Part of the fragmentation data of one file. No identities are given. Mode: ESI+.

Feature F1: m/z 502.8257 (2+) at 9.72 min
386.8378=100
404.8481=78
284.8893=58
88.1122=31
164.9301=23
266.8784=21
368.8261=20
306.8709=13
716.2754=4
404.9001=4
386.7873=4
552.9733=4
288.8611=3
198.7985=3
299.0834=3
77.0475=3
154.5433=3
149.8649=3

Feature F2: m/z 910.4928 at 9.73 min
790.5332=100
910.4819=7
497.4431=5
335.7954=5
473.8226=5
492.3206=5
259.1051=5
443.0826=4
90.0322=4

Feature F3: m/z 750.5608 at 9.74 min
88.1122=100
184.0735=10
609.5583=3

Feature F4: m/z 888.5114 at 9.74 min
790.5324=100
666.7405=3
701.1141=3
127.1425=3
355.1129=3
208.1233=3
590.0597=3
264.9604=2
291.2484=2
87.9974=2

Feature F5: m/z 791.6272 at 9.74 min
184.0735=100
185.0772=32
186.0780=22
554.5636=4
197.9893=3
100.9858=3
257.0926=3
185.1407=3
55.0546=3

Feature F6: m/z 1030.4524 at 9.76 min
790.5331=100
910.4885=9
932.4694=8
518.9185=7
189.1210=7
378.1848=7
550.4679=6

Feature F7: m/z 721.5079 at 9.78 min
59.0607=100
184.0744=51
580.5355=10
566.0112=8
237.1555=6
216.8072=6
73.8961=6

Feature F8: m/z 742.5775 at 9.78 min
339.2893=100
353.3058=35
156.1095=10
639.4449=10
458.7830=9
256.7204=9
542.2939=9
327.2432=9

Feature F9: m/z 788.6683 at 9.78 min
184.0736=100
86.0965=2

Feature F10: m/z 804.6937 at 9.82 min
184.0735=100
88.1122=41
185.0770=22
186.0782=7
605.5501=6
59.0607=3

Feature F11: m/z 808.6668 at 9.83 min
262.2531=100
628.6008=8
786.3226=6
484.8016=6
588.0551=6
280.2655=5
63.9187=5
92.8983=5
200.1689=5
76.9818=4

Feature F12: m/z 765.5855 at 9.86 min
765.5860=100
102.1279=59
262.2532=9
617.0370=7
374.3400=7
339.3097=6
140.9551=6
302.8750=6
190.9639=5
81.9734=5

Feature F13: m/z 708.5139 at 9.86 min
607.3916=100
551.3336=50
495.2685=27
663.4507=26
218.9457=12
121.8892=10

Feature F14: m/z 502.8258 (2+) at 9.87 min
386.8368=100
404.8480=71
284.8888=48
88.1121=28
368.8267=23
164.9297=22
266.8774=20
306.8711=13
264.2673=3
262.9074=3
327.5816=3
157.1612=3
310.9210=3
147.6050=2
193.4846=2
86.1225=2
157.5778=2

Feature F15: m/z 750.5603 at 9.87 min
88.1122=100
184.0732=3

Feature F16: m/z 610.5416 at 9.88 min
610.5403=100
105.9056=3
121.0752=3
151.0567=3
61.9932=3
52.9380=2

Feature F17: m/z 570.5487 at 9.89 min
570.5481=100
95.0856=10
57.0702=9
71.0858=8
149.1324=7
225.2212=6
83.0856=6
89.0600=6
345.1331=5
220.9816=5

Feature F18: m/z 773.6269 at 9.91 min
184.0736=100
632.5697=28
185.0771=5
631.5658=3

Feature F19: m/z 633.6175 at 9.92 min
91.3739=100
500.3854=87
380.6041=85
144.5245=81
131.7736=78
118.6438=77
117.1783=73
121.2119=72
51.9500=69
60.3619=63

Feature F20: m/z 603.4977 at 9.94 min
603.4956=100
406.8094=28
215.5317=5
148.2128=5
63.7601=5
64.6449=5
64.8364=4
77.4903=4
56.2582=4
54.5543=4
55.6690=4
56.7447=4
52.5656=4
50.2599=3

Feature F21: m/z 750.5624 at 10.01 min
88.1122=100
184.0734=50
185.0779=12
186.0789=2

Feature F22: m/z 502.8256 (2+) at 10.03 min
386.8372=100
404.8478=73
284.8888=55
88.1123=29
164.9297=24
368.8266=19
266.8788=17
306.8705=11
91.3665=7
382.8654=5
861.7990=3
440.5438=3
99.1732=3
920.6760=3
80.9160=3
288.8603=3
482.5840=3
98.1820=3
559.6074=3
628.9488=3
181.7613=2
364.4230=2

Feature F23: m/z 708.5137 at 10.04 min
551.3284=100
607.3862=68
663.4511=63
495.2660=30
128.9359=17
212.2553=17
127.8265=15
138.1644=15
115.1266=14
71.9460=14
73.9849=13
79.9167=13

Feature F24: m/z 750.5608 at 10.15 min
88.1122=100
184.0735=42
185.0767=13
186.0780=3

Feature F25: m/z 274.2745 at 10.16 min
274.2740=100
137.9904=1

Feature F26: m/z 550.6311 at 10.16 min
550.6279=100
149.0603=7
150.0632=5
503.5418=3
174.8069=3
537.0839=3
127.1020=3
68.0239=3
90.0885=3

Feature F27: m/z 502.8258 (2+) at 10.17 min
386.8375=100
404.8478=76
284.8893=72
368.8262=24
88.1121=22
164.9301=21
266.8788=14
306.8717=11
91.3747=5
382.8669=3
288.8610=3
569.0793=3
876.4004=3
414.2421=2
224.5404=2
122.3998=2
264.2423=2
336.7752=2
113.6749=2
129.4384=2
148.4204=2

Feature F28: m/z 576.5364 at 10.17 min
184.0740=100
460.3608=92
151.1274=80
447.2957=77
259.0407=74
133.1646=69

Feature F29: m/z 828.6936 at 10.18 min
184.0733=100
648.6295=42
503.2583=5
282.2806=5
630.6168=5
147.1026=4
318.7964=4
223.0271=4
210.9351=4
91.9425=3

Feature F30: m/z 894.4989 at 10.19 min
774.5378=100
444.2903=5
358.9959=5
112.0239=5
145.9449=5
147.8666=4
62.9899=4

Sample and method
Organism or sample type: Homo sapiens
Mass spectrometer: Thermo Q Exactive Orbitrap
This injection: material: prostate cancer cells; genotype: wild type control; strain: 22Rv1; extract: butanol-methanol 1:1; condition: 22rv1_CTL; chromatography: Reversed phase; Acquity CSH C18 (100 x 2.1mm, 1.7um)
Dataset: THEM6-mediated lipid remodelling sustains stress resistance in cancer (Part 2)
